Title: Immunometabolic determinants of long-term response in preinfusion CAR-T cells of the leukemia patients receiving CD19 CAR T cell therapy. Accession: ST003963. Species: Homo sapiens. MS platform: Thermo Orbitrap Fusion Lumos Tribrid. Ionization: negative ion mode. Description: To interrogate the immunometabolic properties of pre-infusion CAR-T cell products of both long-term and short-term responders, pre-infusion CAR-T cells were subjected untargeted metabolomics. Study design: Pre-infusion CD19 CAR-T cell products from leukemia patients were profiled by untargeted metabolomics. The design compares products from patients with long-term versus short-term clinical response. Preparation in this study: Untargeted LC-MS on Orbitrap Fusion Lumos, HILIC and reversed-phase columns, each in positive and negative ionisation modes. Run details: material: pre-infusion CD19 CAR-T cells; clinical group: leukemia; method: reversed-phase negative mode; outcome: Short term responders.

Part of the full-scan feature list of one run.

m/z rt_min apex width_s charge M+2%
216.9900 7.34 1.6e5 37 - -
180.9901 7.34 8.6e4 7 - -
335.0339 7.34 8.1e4 70 - -
217.0092 7.34 7.9e4 59 - -
347.0340 7.35 8.0e4 53 - -
183.1396 7.35 6.2e4 2 - -
227.1292 7.36 1.7e5 3 - -
248.9796 7.36 1.6e5 24 - -
297.0475 7.36 1.6e5 3 - -
315.1819 7.36 1.1e5 3 - -
207.1021 7.38 4.1e5 4 - -
251.0930 7.38 2.6e5 3 - -
178.9936 7.38 1.2e5 37 - -
179.1079 7.38 6.0e4 3 - -
221.0039 7.39 8.4e4 117 - -
292.9859 7.40 1.8e5 52 - -
229.0096 7.41 2.8e5 28 - -
202.4758 7.41 2.7e5 5 - -
226.9946 7.41 1.9e5 70 - -
166.0513 7.41 1.4e5 4 - -
299.0329 7.41 5.8e4 23 - -
285.2076 7.42 1.3e5 11 - -
487.0426 7.42 6.0e4 40 - -
214.9940 7.43 3.4e5 28 - -
201.9992 7.43 1.3e5 7 - -
162.9991 7.43 1.1e5 5 - -
351.0457 7.43 9.8e4 38 - -
239.0135 7.43 5.4e4 23 - -
283.0014 7.44 3.8e5 48 1 -
201.6840 7.44 3.0e5 16 - -
272.9974 7.44 2.9e5 47 - -
288.9919 7.44 1.9e5 54 - -
285.0168 7.44 1.3e5 79 - -
265.1426 7.44 9.0e4 3 - -
174.9994 7.44 7.0e4 13 - -
291.0267 7.44 5.6e4 34 - -
259.0008 7.45 3.0e5 35 - -
262.9948 7.45 2.9e5 56 - -
243.0066 7.45 1.0e5 93 - -
275.0131 7.45 9.4e4 64 - -
339.0083 7.46 3.8e5 64 - -
202.0491 7.46 2.5e5 9 - -
249.0159 7.46 1.1e5 48 - -
284.9808 7.46 8.9e4 21 - -
187.1343 7.46 8.3e4 8 - -
289.0285 7.46 7.9e4 32 - -
283.1921 7.46 5.5e4 8 - -
236.9963 7.47 2.4e5 48 - -
212.9979 7.47 1.4e5 40 - -
297.0476 7.47 7.1e4 2 - -
202.4726 7.49 3.3e5 6 - -
202.0392 7.49 1.2e5 5 - -
251.0123 7.49 1.1e5 45 - -
373.0473 7.49 5.3e4 2 - -
236.9797 7.50 3.3e5 3 - -
319.0019 7.50 2.7e5 90 - -
202.0464 7.50 1.8e5 3 - -
252.9748 7.51 7.5e4 5 - -
207.0057 7.51 5.5e4 6 - -
258.9816 7.52 3.9e5 7 - -
387.2872 7.53 1.5e5 3 - -
277.0104 7.53 1.4e5 55 - -
197.0219 7.53 7.9e4 4 - -
287.0130 7.54 3.0e5 40 - -
257.0036 7.54 1.4e5 51 - -
491.0547 7.54 6.1e4 33 - -
251.0962 7.55 2.1e5 4 - -
253.1448 7.56 1.8e5 3 - -
209.1547 7.56 1.7e5 3 - -
294.9829 7.57 1.7e5 12 - -
301.0286 7.57 8.9e4 28 - -
270.2078 7.57 8.8e4 2 - -
259.0199 7.57 5.9e4 37 - -
313.0291 7.57 5.7e4 31 - -
239.0137 7.57 5.6e4 10 - -
361.0108 7.58 3.7e5 60 - -
242.9872 7.58 2.9e5 32 - -
267.0067 7.58 2.4e5 55 - -
235.0002 7.58 1.9e5 67 - -
310.9954 7.58 1.7e5 68 - -
261.0160 7.58 1.7e5 35 - -
202.1121 7.58 1.6e5 18 - -
202.0486 7.58 1.5e5 6 - -
331.0396 7.58 5.6e4 26 - -
326.9891 7.58 2.9e5 50 - -
316.9870 7.58 2.7e5 19 - -
303.0268 7.58 8.3e4 90 - -
393.0568 7.58 5.2e4 5 - -
318.9830 7.59 3.5e5 31 - -
248.9965 7.59 2.6e5 39 - -
252.9911 7.59 2.2e5 51 - -
379.0403 7.59 1.0e5 44 - -
231.0056 7.60 1.7e5 48 - -
293.0040 7.60 1.6e5 72 - -
180.9905 7.60 5.4e4 14 - -
322.9778 7.60 5.2e4 7 - -
280.9857 7.61 3.0e5 45 - -
296.9796 7.61 2.5e5 7 - -
369.0362 7.61 2.0e5 42 - -
365.0242 7.61 1.9e5 68 - -
309.0170 7.61 1.3e5 55 - -
317.0234 7.61 1.3e5 64 - -
411.0469 7.61 9.7e4 36 - -
336.9931 7.62 2.8e5 56 - -
315.0080 7.62 2.6e5 48 - -
281.0030 7.62 2.5e5 44 - -
335.0143 7.62 2.4e5 54 - -
353.0245 7.62 1.9e5 65 - -
349.0298 7.62 1.2e5 62 - -
219.0056 7.62 1.1e5 69 - -
383.0520 7.62 9.9e4 26 - -
271.0193 7.62 8.6e4 50 - -
501.0005 7.62 5.4e4 14 - -
316.9486 7.63 5.2e4 5 - -
310.9778 7.64 5.9e4 7 - -
140.9963 7.64 5.6e4 38 - -
319.0196 7.65 2.1e5 38 - -
289.0102 7.65 1.8e5 64 - -
342.9835 7.65 1.6e5 28 - -
281.0224 7.65 1.0e5 47 - -
202.4752 7.66 3.4e5 16 - -
509.0443 7.66 1.1e5 80 - -
293.0225 7.66 1.0e5 31 - -
202.0542 7.67 3.5e5 7 - -
284.9974 7.68 3.9e5 49 - -
307.0193 7.68 2.2e5 32 - -
385.0306 7.68 1.5e5 60 - -
244.9847 7.68 1.5e5 52 - -
283.1921 7.68 6.4e4 7 - -
399.0464 7.68 5.6e4 29 - -
346.9949 7.69 3.1e5 59 - -
287.2232 7.69 7.4e4 6 - -
515.0362 7.70 6.4e4 26 - -
539.0179 7.70 6.1e4 7 - -
356.9804 7.71 6.9e4 9 - -
389.0433 7.71 5.2e4 13 - -
379.0013 7.72 3.7e5 58 - -
254.9871 7.72 2.7e5 36 - -
397.0307 7.72 1.8e5 56 - -
286.9767 7.72 1.4e5 7 - -
474.2870 7.73 8.4e4 19 - -
357.0367 7.73 5.4e4 16 - -
348.9928 7.74 2.0e5 65 - -
129.9366 7.74 5.2e4 10 - -
347.0143 7.74 2.2e5 53 - -
285.2076 7.74 6.3e4 4 - -
173.0035 7.74 6.1e4 34 - -
274.9950 7.75 2.0e5 69 - -
329.0235 7.75 9.2e4 56 - -
233.1548 7.75 7.4e4 206 - -
374.9901 7.76 3.9e5 29 - -
338.9891 7.76 3.7e5 23 - -
401.0426 7.76 2.1e5 40 - -
808.3131 7.76 2.0e5 29 - -
187.1344 7.76 1.6e5 4 - -
328.9866 7.76 1.6e5 31 - -
180.0669 7.76 1.4e5 3 - -
263.0122 7.77 1.6e5 43 - -
220.1475 7.77 1.4e5 3 - -
339.0261 7.77 1.3e5 49 - -
209.0846 7.77 6.5e4 3 - -
298.9766 7.78 1.7e5 9 - -
361.1644 7.78 1.1e5 2 - -
425.0240 7.79 2.0e5 60 - -
341.0236 7.79 1.3e5 46 - -
283.0192 7.79 1.1e5 37 - -
128.9969 7.79 7.6e4 72 - -
363.0458 7.79 6.1e4 25 - -
285.1267 7.80 1.5e5 5 - -
374.0144 7.80 7.1e4 23 - -
207.1382 7.81 1.4e5 6 - -
327.0254 7.81 1.2e5 37 - -
241.1447 7.81 1.1e5 6 - -
541.0520 7.81 8.8e4 33 - -
333.0357 7.81 5.2e4 15 - -
387.0270 7.82 4.1e5 36 - -
325.0101 7.82 3.9e5 26 - -
351.0087 7.82 3.0e5 82 - -
307.0014 7.82 2.7e5 88 - -
367.0205 7.82 2.3e5 43 - -
299.0131 7.82 2.1e5 48 - -
417.0369 7.82 1.4e5 61 - -
415.0584 7.82 1.3e5 33 - -
313.2394 7.82 7.5e4 9 - -
537.0399 7.82 7.0e4 14 - -
547.0433 7.82 6.2e4 5 - -
561.0204 7.82 6.2e4 20 - -
265.9940 7.82 5.3e4 4 - -
353.0048 7.83 3.6e5 48 - -
383.0151 7.83 3.1e5 63 - -
385.0112 7.83 3.1e5 51 - -
357.0168 7.83 2.7e5 30 - -
312.9922 7.83 2.6e5 48 - -
295.0013 7.83 2.5e5 55 - -
473.2835 7.83 2.1e5 37 - -
381.0362 7.83 1.3e5 51 - -
459.0480 7.83 7.6e4 56 - -
557.0266 7.83 7.1e4 4 - -
742.5423 7.83 6.6e4 8 - -
164.9969 7.83 6.1e4 10 - -
342.0081 7.83 5.7e4 8 - -
421.0500 7.83 5.6e4 15 - -
322.9945 7.84 4.2e5 38 - -
129.0196 7.84 8.0e4 164 - -
315.2549 7.84 7.8e4 6 - -
135.0509 7.84 5.8e4 5 - -
415.0216 7.85 3.5e5 49 - -
332.9986 7.85 3.3e5 49 - -
389.0057 7.85 3.2e5 70 - -
344.9985 7.85 2.6e5 53 - -
379.0206 7.85 2.4e5 57 - -
311.0135 7.85 2.2e5 65 - -
301.0107 7.85 2.0e5 87 - -
354.9839 7.85 1.8e5 35 - -
202.1151 7.85 1.4e5 19 - -
325.0288 7.85 9.8e4 37 - -
443.0532 7.85 8.4e4 30 - -
551.0175 7.85 8.2e4 23 - -
423.0468 7.85 7.7e4 13 - -
367.0402 7.85 7.1e4 49 - -
173.0037 7.85 5.9e4 5 - -
298.9944 7.86 3.3e5 13 - -
420.2515 7.86 3.3e5 3 - -
399.0267 7.86 2.5e5 41 - -
146.9390 7.86 1.9e5 59 - -
334.9777 7.86 1.7e5 21 - -
306.9829 7.86 1.4e5 26 - -
248.9800 7.87 7.9e4 6 - -
118.9246 7.87 6.7e4 14 - -
429.0372 7.88 1.9e5 50 - -
361.0300 7.88 1.2e5 48 - -
331.0201 7.89 1.3e5 61 - -
295.0188 7.89 1.2e5 31 - -
324.9925 7.90 2.4e5 69 - -
565.0336 7.90 6.8e4 19 - -
337.0104 7.90 3.9e5 36 - -
302.9881 7.90 3.3e5 38 - -
350.9893 7.90 3.2e5 47 - -
371.0150 7.90 2.9e5 65 - -
309.1715 7.90 2.8e5 4 - -
269.0029 7.90 2.7e5 44 - -
232.9848 7.90 2.4e5 7 - -
290.9883 7.90 1.9e5 47 - -
330.9829 7.90 1.9e5 42 - -
270.9817 7.90 1.7e5 38 - -
366.9840 7.90 1.5e5 31 - -
283.1922 7.90 8.3e4 10 - -
289.0283 7.90 7.7e4 7 - -
742.5414 7.90 6.9e4 8 - -
477.0559 7.90 6.8e4 4 - -
399.0457 7.90 6.2e4 11 - -
557.0071 7.90 5.8e4 7 - -
370.9954 7.91 3.6e5 39 - -
317.0040 7.91 3.5e5 47 - -
365.0049 7.91 3.0e5 44 - -
368.9993 7.91 3.0e5 79 - -
327.0077 7.91 2.2e5 48 - -
343.0200 7.91 2.2e5 59 - -
431.0331 7.91 2.0e5 49 - -
351.0259 7.91 1.1e5 52 - -
419.0332 7.92 3.2e5 45 - -
433.0487 7.92 2.1e5 36 - -
413.0426 7.92 1.2e5 38 - -
345.0360 7.92 5.9e4 28 - -
391.0206 7.93 1.8e5 45 - -
441.0370 7.93 1.3e5 57 - -
258.0526 7.93 1.2e5 3 - -
344.9801 7.93 1.0e5 8 - -
537.0393 7.93 7.1e4 7 - -
356.9799 7.94 1.6e5 21 - -
382.9958 7.95 2.9e5 49 - -
266.9873 7.95 1.8e5 51 - -
461.0440 7.95 1.4e5 47 - -
425.1040 7.95 1.0e5 3 - -
194.0831 7.95 7.8e4 2 - -
343.0011 7.96 3.4e5 33 - -
187.9422 7.96 6.0e4 10 - -
417.0176 7.98 3.7e5 42 - -
443.0148 7.98 2.6e5 66 - -
374.0142 7.98 8.0e4 3 - -
565.0327 7.98 7.4e4 6 - -
435.0275 7.99 2.2e5 70 - -
411.0269 7.99 1.8e5 48 - -
398.9901 7.99 1.8e5 54 - -
559.0416 7.99 1.2e5 67 - -
393.0362 7.99 1.0e5 42 - -
447.0650 7.99 8.4e4 25 - -
322.9777 7.99 6.9e4 10 - -
433.0120 8.00 3.9e5 64 - -
397.0112 8.00 3.3e5 43 - -
329.0042 8.00 3.0e5 64 - -
331.0015 8.00 2.8e5 72 - -
345.0164 8.00 2.1e5 49 - -
346.9772 8.00 9.0e4 7 - -
405.0363 8.00 7.6e4 15 - -
431.0526 8.00 7.5e4 30 - -
569.0256 8.00 6.3e4 5 - -
126.9052 8.00 5.4e4 14 - -
363.0081 8.01 2.9e5 58 - -
457.0494 8.01 7.4e4 13 - -
497.0444 8.01 6.0e4 3 - -
403.0017 8.02 3.4e5 47 - -
377.0050 8.02 3.3e5 51 - -
406.9963 8.02 2.6e5 60 - -
359.0143 8.02 2.2e5 48 - -
389.0236 8.02 1.7e5 50 - -
808.2860 8.02 1.7e5 25 - -
304.9858 8.02 1.4e5 104 - -
373.0299 8.02 9.0e4 37 - -
447.0279 8.03 3.0e5 53 - -
394.9957 8.03 2.8e5 47 - -
471.0088 8.03 2.8e5 66 - -
409.0115 8.03 2.7e5 55 - -
395.0146 8.03 2.7e5 56 - -
429.0177 8.03 2.6e5 53 - -
349.0109 8.03 2.1e5 68 - -
375.0262 8.03 1.5e5 63 - -
359.0330 8.03 9.8e4 56 - -
128.9971 8.03 6.0e4 4 - -
401.0056 8.03 3.5e5 63 - -
445.0119 8.03 3.0e5 55 - -
427.0211 8.03 2.5e5 53 - -
424.9868 8.03 1.9e5 47 - -
445.0491 8.03 1.1e5 20 - -
336.9735 8.03 9.7e4 11 - -
403.0387 8.03 9.0e4 31 - -
484.9873 8.03 6.8e4 16 - -
516.9945 8.03 6.8e4 3 - -
173.0037 8.03 6.2e4 6 - -
248.9605 8.03 6.0e4 4 - -
386.9902 8.04 2.2e5 67 - -
369.0166 8.04 2.1e5 52 - -
363.0260 8.04 1.6e5 39 - -
383.0323 8.04 1.4e5 31 - -
493.0503 8.04 1.2e5 56 - -
255.0264 8.04 9.0e4 6 - -
451.0396 8.05 3.2e5 41 - -
178.2919 8.05 8.8e4 10 - -
406.0209 8.05 5.5e4 6 - -
334.9949 8.06 3.2e5 48 - -
313.2392 8.06 1.9e5 5 - -
553.0323 8.06 6.3e4 6 - -
347.0326 8.06 6.3e4 3 - -
375.0076 8.07 3.3e5 40 - -
362.9894 8.07 2.1e5 46 - -
401.0230 8.07 2.1e5 44 - -
449.0434 8.07 1.4e5 45 - -
371.0327 8.07 9.3e4 38 - -
396.9922 8.08 2.6e5 49 - -
271.1919 8.08 2.6e5 3 - -
357.0354 8.08 7.3e4 3 - -
122.0250 8.08 6.7e4 9 - -
233.1546 8.09 7.3e4 13 - -
313.0098 8.10 2.0e5 41 - -
443.0337 8.10 1.5e5 49 - -
437.0422 8.10 7.8e4 23 - -
609.0391 8.10 7.2e4 15 - -
185.0034 8.10 6.2e4 17 - -
415.0022 8.11 3.6e5 47 - -
439.0025 8.11 2.8e5 60 - -
285.2076 8.11 2.8e5 4 - -
475.0212 8.11 2.7e5 55 - -
293.1764 8.11 2.3e5 3 - -
388.9862 8.11 1.9e5 30 - -
423.0270 8.11 1.6e5 41 - -
455.0340 8.11 1.6e5 45 - -
415.0391 8.11 9.8e4 42 - -
575.0164 8.11 8.4e4 13 - -
411.0465 8.11 7.1e4 5 - -
581.0069 8.11 6.9e4 5 - -
427.0022 8.12 2.8e5 51 - -
392.9807 8.12 1.6e5 8 - -
503.0342 8.12 1.4e5 33 - -
409.0305 8.12 1.3e5 63 - -
405.0360 8.12 1.1e5 7 - -
380.9802 8.12 1.0e5 33 - -
425.0426 8.12 8.1e4 20 - -
389.0419 8.12 6.8e4 5 - -
248.0803 8.12 6.7e4 9 - -
526.9969 8.12 6.2e4 8 - -
380.9989 8.13 2.6e5 62 - -
199.0237 8.13 6.0e4 4 - -
442.9961 8.14 1.8e5 54 - -
591.0489 8.14 9.3e4 18 - -
208.9838 8.14 7.8e4 8 - -
463.0599 8.14 6.8e4 7 - -
421.0300 8.15 1.6e5 39 - -
439.0395 8.15 1.3e5 54 - -
487.0405 8.15 1.1e5 51 - -
826.5614 8.15 7.0e4 4 - -
178.2924 8.16 2.3e5 6 - -
301.1664 8.16 1.2e5 3 - -
122.0250 8.17 7.2e4 6 - -
425.0054 8.18 2.4e5 54 - -
201.9994 8.18 1.6e5 4 - -
431.0150 8.18 3.0e5 79 - -
311.1867 8.18 1.6e5 3 - -
497.0436 8.18 1.0e5 7 - -
367.0018 8.19 2.6e5 74 - -
381.0171 8.19 2.5e5 55 - -
